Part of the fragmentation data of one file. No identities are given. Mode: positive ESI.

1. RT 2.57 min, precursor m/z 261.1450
m_z = [261.146];
y = [1.00];

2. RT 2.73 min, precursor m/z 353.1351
m_z = [353.136];
y = [1.00];

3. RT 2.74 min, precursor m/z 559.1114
m_z = [559.112];
y = [1.00];

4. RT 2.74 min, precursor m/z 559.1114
m_z = [117.033,135.044,145.028,163.040,164.042,216.961,244.965,355.105,378.992,409.025,559.115];
y = [0.07,0.12,0.12,1.00,0.07,0.06,0.15,0.09,0.09,0.27,0.13];

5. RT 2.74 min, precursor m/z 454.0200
m_z = [454.021];
y = [1.00];

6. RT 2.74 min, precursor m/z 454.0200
m_z = [163.039,408.015,454.023];
y = [0.71,1.00,0.39];

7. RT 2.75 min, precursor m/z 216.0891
m_z = [216.089];
y = [1.00];

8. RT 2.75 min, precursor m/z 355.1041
m_z = [355.105];
y = [1.00];

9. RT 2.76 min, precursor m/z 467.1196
m_z = [467.121];
y = [1.00];

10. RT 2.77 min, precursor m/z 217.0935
m_z = [54.009,68.012,148.062,217.092];
y = [1.00,0.14,0.12,0.46];

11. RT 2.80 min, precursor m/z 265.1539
m_z = [265.156];
y = [1.00];

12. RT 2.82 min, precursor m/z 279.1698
m_z = [279.172];
y = [1.00];

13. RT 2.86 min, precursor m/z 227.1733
m_z = [54.009,68.012,144.081,163.040,216.089,217.098,227.172];
y = [1.00,0.15,0.05,0.25,0.25,0.24,0.28];

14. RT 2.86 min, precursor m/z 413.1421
m_z = [413.143];
y = [1.00];

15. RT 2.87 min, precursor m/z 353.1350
m_z = [353.136];
y = [1.00];

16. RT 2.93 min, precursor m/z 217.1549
m_z = [217.156];
y = [1.00];

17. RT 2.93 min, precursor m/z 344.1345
m_z = [344.135];
y = [1.00];

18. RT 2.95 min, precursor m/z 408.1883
m_z = [408.188];
y = [1.00];

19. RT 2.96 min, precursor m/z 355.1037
m_z = [355.105];
y = [1.00];

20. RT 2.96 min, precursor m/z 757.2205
m_z = [757.224];
y = [1.00];

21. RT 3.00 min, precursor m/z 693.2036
m_z = [693.203];
y = [1.00];

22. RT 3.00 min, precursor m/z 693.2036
m_z = [111.043,129.054,139.038,147.043,157.049,163.038,175.059,235.075,253.085,263.071,273.061,281.081,291.065,309.076,447.114,483.128,501.137,675.192,693.202];
y = [0.33,0.33,0.45,1.00,0.59,0.78,0.54,0.14,0.15,0.37,0.52,0.63,0.17,0.55,0.95,0.69,0.37,0.28,0.33];

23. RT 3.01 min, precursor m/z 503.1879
m_z = [503.188];
y = [1.00];

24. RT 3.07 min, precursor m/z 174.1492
m_z = [174.150];
y = [1.00];

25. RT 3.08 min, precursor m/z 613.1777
m_z = [613.180];
y = [1.00];

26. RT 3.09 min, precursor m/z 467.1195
m_z = [467.121];
y = [1.00];

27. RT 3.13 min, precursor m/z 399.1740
m_z = [399.178];
y = [1.00];

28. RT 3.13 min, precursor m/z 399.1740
m_z = [152.071,166.086,182.081,194.082,212.092,271.109,317.114,399.178];
y = [0.88,0.21,0.35,1.00,0.63,0.31,0.11,0.12];

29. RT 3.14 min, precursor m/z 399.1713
m_z = [131.049,163.075];
y = [1.00,0.46];

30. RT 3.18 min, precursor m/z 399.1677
m_z = [54.009,68.012,147.044,227.176,307.103,349.149,384.188,399.165];
y = [1.00,0.15,0.11,0.10,0.08,0.12,0.11,0.12];

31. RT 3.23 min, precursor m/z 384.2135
m_z = [384.215];
y = [1.00];

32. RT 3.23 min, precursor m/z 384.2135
m_z = [110.071,338.210,384.215];
y = [0.22,0.37,1.00];

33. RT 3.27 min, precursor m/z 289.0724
m_z = [289.072];
y = [1.00];

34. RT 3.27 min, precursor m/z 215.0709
m_z = [215.070];
y = [1.00];

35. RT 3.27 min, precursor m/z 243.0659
m_z = [243.066];
y = [1.00];

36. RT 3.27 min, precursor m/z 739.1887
m_z = [739.188];
y = [1.00];

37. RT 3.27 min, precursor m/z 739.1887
m_z = [153.017,289.071];
y = [0.33,1.00];

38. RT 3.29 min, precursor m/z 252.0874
m_z = [252.089];
y = [1.00];

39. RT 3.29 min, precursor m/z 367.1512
m_z = [367.151];
y = [1.00];

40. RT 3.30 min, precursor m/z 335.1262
m_z = [335.128];
y = [1.00];

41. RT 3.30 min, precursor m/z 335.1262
m_z = [118.064,119.068,143.072,144.078,145.085,146.060,147.063,188.071,189.075,226.105,229.098,243.114,245.094,271.109,287.105,299.103];
y = [0.31,0.28,0.17,0.25,0.16,0.36,0.49,0.51,1.00,0.25,0.24,0.21,0.35,0.71,0.26,0.16];

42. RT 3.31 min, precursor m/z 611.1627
m_z = [611.165];
y = [1.00];

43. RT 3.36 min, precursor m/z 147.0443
m_z = [147.045];
y = [1.00];

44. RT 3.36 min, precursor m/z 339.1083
m_z = [339.110];
y = [1.00];

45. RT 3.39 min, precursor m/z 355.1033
m_z = [355.104];
y = [1.00];

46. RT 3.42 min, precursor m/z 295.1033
m_z = [295.104];
y = [1.00];

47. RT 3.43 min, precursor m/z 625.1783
m_z = [625.179];
y = [1.00];

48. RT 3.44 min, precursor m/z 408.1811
m_z = [408.181];
y = [1.00];

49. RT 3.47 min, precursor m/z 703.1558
m_z = [703.158];
y = [1.00];

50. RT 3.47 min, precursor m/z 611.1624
m_z = [611.162];
y = [1.00];

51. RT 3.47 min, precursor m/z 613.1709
m_z = [611.162,613.168];
y = [1.00,0.07];

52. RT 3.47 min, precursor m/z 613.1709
m_z = [121.028,163.039,165.019,195.030,219.030,261.042,279.051,283.062,295.062,297.063,313.072,331.082,337.073,355.083,367.082,379.082,397.093,415.104,433.116,451.124,595.170,613.179];
y = [0.54,0.23,0.10,0.31,0.26,0.13,0.10,0.30,0.13,0.27,0.77,0.21,0.18,0.12,0.22,0.11,0.25,0.49,1.00,0.32,0.43,0.10];

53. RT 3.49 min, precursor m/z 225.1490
m_z = [225.149];
y = [1.00];

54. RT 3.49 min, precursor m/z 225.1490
m_z = [85.028,123.117];
y = [1.00,0.90];

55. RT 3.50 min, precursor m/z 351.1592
m_z = [83.086,205.090,351.162];
y = [0.70,1.00,0.72];

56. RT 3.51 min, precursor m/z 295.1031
m_z = [295.105];
y = [1.00];

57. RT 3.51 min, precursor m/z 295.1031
m_z = [69.033];
y = [1.00];

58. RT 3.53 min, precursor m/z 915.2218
m_z = [915.224];
y = [1.00];

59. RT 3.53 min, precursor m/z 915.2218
m_z = [153.019,271.026,303.052,377.031,407.077,437.051,455.064,497.073,555.094,573.105,591.117,735.161,753.169];
y = [0.06,0.23,0.04,0.03,0.05,0.20,1.00,0.03,0.06,0.11,0.50,0.03,0.08];

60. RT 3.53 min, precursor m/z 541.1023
m_z = [541.102];
y = [1.00];

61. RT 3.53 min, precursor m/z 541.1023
m_z = [179.036,312.068,313.075,338.084,361.043,391.054,403.054,405.068,417.070,421.065,431.085,445.066,457.066,459.081,469.066,475.076,487.077,505.087,523.098,541.109];
y = [0.03,0.04,0.06,0.03,0.07,1.00,0.04,0.03,0.19,0.61,0.14,0.39,0.11,0.03,0.14,0.13,0.22,0.25,0.20,0.17];

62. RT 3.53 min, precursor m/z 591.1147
m_z = [591.117];
y = [1.00];

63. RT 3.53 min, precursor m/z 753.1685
m_z = [753.171];
y = [1.00];
